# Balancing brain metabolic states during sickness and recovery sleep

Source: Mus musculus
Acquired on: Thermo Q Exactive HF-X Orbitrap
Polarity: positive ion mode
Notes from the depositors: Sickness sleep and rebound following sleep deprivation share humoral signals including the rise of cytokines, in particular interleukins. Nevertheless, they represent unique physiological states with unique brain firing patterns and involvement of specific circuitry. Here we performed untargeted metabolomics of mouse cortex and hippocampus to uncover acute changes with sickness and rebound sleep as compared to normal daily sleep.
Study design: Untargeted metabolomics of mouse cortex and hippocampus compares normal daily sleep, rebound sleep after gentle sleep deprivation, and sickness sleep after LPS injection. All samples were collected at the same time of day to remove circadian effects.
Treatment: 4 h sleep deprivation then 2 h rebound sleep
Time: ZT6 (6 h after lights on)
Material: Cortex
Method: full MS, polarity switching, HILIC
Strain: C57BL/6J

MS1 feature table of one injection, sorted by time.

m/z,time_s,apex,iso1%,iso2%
126.0549,414,8.8e5,-,-
98.0713,414,8.5e5,-,-
268.1037,414,7.6e5,-,-
73.0760,414,3.8e5,-,-
282.0829,414,3.3e5,-,-
96.0444,414,2.9e5,-,-
186.0761,415,2.3e6,7,-
171.1378,415,3.7e5,-,-
222.0971,416,1.7e6,-,-
713.0660,416,1.1e6,19,-
205.0901,416,4.7e5,-,-
312.9865,416,3.0e5,-,-
245.0767,417,4.5e6,9,-
209.0557,417,1.5e6,-,-
183.0434,417,1.4e6,-,-
155.0451,417,8.2e5,-,-
125.0362,417,6.9e5,-,-
179.0451,417,4.4e5,-,-
126.0219,417,3.2e5,-,-
124.1000,418,3.3e6,-,-
313.9828,418,9.5e5,18,13
208.0451,418,3.6e5,-,-
217.1545,418,3.1e5,-,-
247.1286,418,3.0e5,-,-
125.0709,420,2.9e6,-,-
210.0610,420,1.4e6,-,-
84.0444,420,7.2e5,-,-
204.0532,420,5.7e5,-,-
717.0602,420,5.2e5,-,-
124.0870,421,5.2e6,-,-
148.0968,421,1.7e6,-,-
86.0600,421,1.3e6,-,-
711.0690,421,9.9e5,-,-
715.0630,421,9.7e5,-,-
190.0497,421,6.0e5,-,-
709.0719,421,5.0e5,-,-
72.0807,422,5.5e6,-,-
212.0983,422,2.7e6,-,-
144.0655,422,1.0e6,-,-
235.0922,422,5.2e5,-,-
254.0802,423,9.0e5,-,-
174.1600,423,5.8e5,-,-
391.2836,423,4.0e5,-,-
176.1281,423,3.9e5,-,-
212.0861,423,3.6e5,-,-
155.0702,423,2.9e5,-,-
212.0902,424,1.4e6,-,-
212.0892,424,1.4e6,-,-
186.1851,424,4.0e5,-,-
117.0909,424,3.0e5,-,-
152.0566,425,1.7e6,-,-
133.0607,425,1.1e6,-,-
315.1579,425,7.4e5,-,-
115.0501,425,3.7e5,-,-
422.1763,425,3.4e5,-,-
203.1389,426,1.1e6,11,-
212.1210,426,1.0e6,-,-
195.0877,426,8.2e5,-,-
436.1919,426,5.9e5,19,-
126.0548,426,4.8e5,-,-
352.1708,426,4.7e5,-,-
219.1742,426,4.5e5,-,-
196.0635,426,3.1e5,-,-
119.0853,426,2.9e5,-,-
122.0811,427,2.1e6,-,-
118.0758,427,1.0e6,-,-
329.1735,427,5.0e5,-,-
119.0832,427,4.1e5,-,-
118.0912,427,3.0e5,-,-
125.0708,429,2.8e6,-,-
123.0966,429,1.0e6,-,-
118.0963,429,9.9e5,-,-
157.1222,429,4.0e5,-,-
367.1429,430,9.5e5,20,-
83.0603,430,8.5e5,-,-
118.0883,430,7.1e5,-,-
118.0887,430,6.6e5,-,-
213.0920,430,5.0e5,-,-
196.0802,430,4.7e5,-,-
226.1073,430,2.9e5,-,-
162.0760,431,3.2e6,6,4
166.0722,431,1.8e6,-,-
84.0807,431,1.6e6,6,-
212.0687,431,9.0e5,-,-
356.2174,431,3.3e5,-,-
203.1026,431,3.0e5,-,-
135.1014,432,3.0e6,-,-
335.1094,432,1.0e6,-,-
378.1323,432,3.5e5,-,-
160.0967,433,3.1e6,5,-
122.0813,433,2.6e6,-,-
282.1459,433,1.3e6,15,-
258.1080,433,4.4e5,-,-
166.1072,433,4.3e5,-,-
116.0600,433,4.2e5,-,-
116.0800,434,7.9e5,-,-
126.0660,434,3.4e5,-,-
175.0575,435,7.5e5,-,-
155.0102,435,6.6e5,-,-
240.1086,439,1.2e6,15,-
116.0662,439,6.9e5,-,-
116.0757,439,5.6e5,-,-
447.1159,439,3.8e5,-,-
116.0602,440,4.0e6,7,-
116.0798,440,3.6e6,-,-
116.0767,440,6.9e5,-,-
116.0633,440,5.5e5,-,-
121.0809,441,6.1e6,-,-
117.0674,441,1.4e6,-,-
231.1335,441,1.4e6,-,-
116.4348,441,4.1e5,-,-
75.0754,442,6.3e6,-,-
162.1121,442,3.1e6,-,-
327.1577,442,2.4e6,14,-
121.0872,442,1.6e6,-,-
333.1714,442,1.3e6,-,-
237.1473,442,1.2e6,-,-
115.7077,442,3.8e5,-,-
220.1819,442,3.3e5,-,-
141.9989,443,6.2e5,-,-
194.0477,443,2.9e5,-,-
198.0887,444,2.3e6,-,-
117.0674,444,1.9e6,-,-
116.0744,444,8.4e5,-,-
157.0969,444,4.4e5,-,-
231.1700,445,4.8e6,10,-
122.0862,445,3.4e6,-,-
134.1174,445,1.4e6,-,-
122.0952,445,1.4e6,-,-
122.0870,445,1.4e6,-,-
122.0875,445,1.2e6,-,-
213.0155,445,5.3e5,-,-
116.0777,445,5.0e5,-,-
122.0889,445,4.7e5,-,-
116.0481,445,3.5e5,-,-
354.2015,445,3.3e5,-,-
116.0612,447,1.3e6,-,-
122.0744,447,5.9e5,-,-
164.9946,447,3.8e5,-,-
230.0421,447,3.5e5,-,-
98.0712,447,3.1e5,-,-
128.1069,448,5.1e6,-,-
190.1435,448,1.6e6,-,-
125.0708,449,2.7e6,-,-
224.1278,449,2.6e6,14,-
100.0756,449,1.3e6,-,-
83.0603,449,1.1e6,-,-
229.1544,449,4.0e5,-,-
137.0457,449,3.2e5,-,-
147.0763,450,3.8e5,-,-
391.9598,450,2.9e5,-,-
192.0653,451,8.5e5,-,-
204.0978,451,4.1e5,-,-
124.0968,452,2.1e6,-,-
302.0994,452,4.0e5,-,-
268.1036,452,3.9e5,-,-
119.0855,452,3.5e5,-,-
199.0365,453,3.4e6,-,-
786.1633,453,5.9e5,-,-
120.0654,453,4.5e5,-,-
247.1650,454,4.2e6,9,-
184.0875,454,1.3e6,-,-
423.1821,454,9.3e5,-,-
306.0804,454,6.6e5,-,-
124.0869,456,4.6e6,-,-
189.1232,456,3.8e6,8,-
192.1082,456,3.8e6,-,-
203.0524,456,2.3e6,-,-
162.1285,456,2.0e6,-,-
162.1072,456,1.8e6,-,-
198.0971,456,1.5e6,-,-
180.0866,456,1.2e6,-,-
85.0283,456,7.9e5,-,-
145.0990,456,5.5e5,-,-
228.1075,456,3.5e5,-,-
285.0956,456,3.2e5,-,-
143.0815,457,1.1e6,-,-
127.0389,457,5.7e5,-,-
145.0495,457,5.0e5,-,-
158.0923,457,4.5e5,-,-
136.0756,458,6.0e6,-,-
162.0947,458,3.2e6,8,-
212.0895,458,1.2e6,-,-
247.1286,458,8.5e5,-,-
212.0687,458,8.3e5,-,-
133.0607,458,5.2e5,-,-
190.0821,458,4.7e5,-,-
162.1287,459,5.2e6,-,-
162.1077,459,3.7e6,-,-
212.1193,459,9.6e5,20,-
162.1032,459,8.9e5,-,-
369.2126,459,3.6e5,-,-
102.0913,460,2.0e6,-,-
202.1800,460,1.9e6,12,-
161.5135,460,4.9e5,-,-
383.2169,460,3.3e5,-,-
191.1108,460,3.3e5,-,-
123.0439,461,6.1e6,-,-
167.0612,461,5.4e6,7,-
130.0675,461,3.3e6,-,-
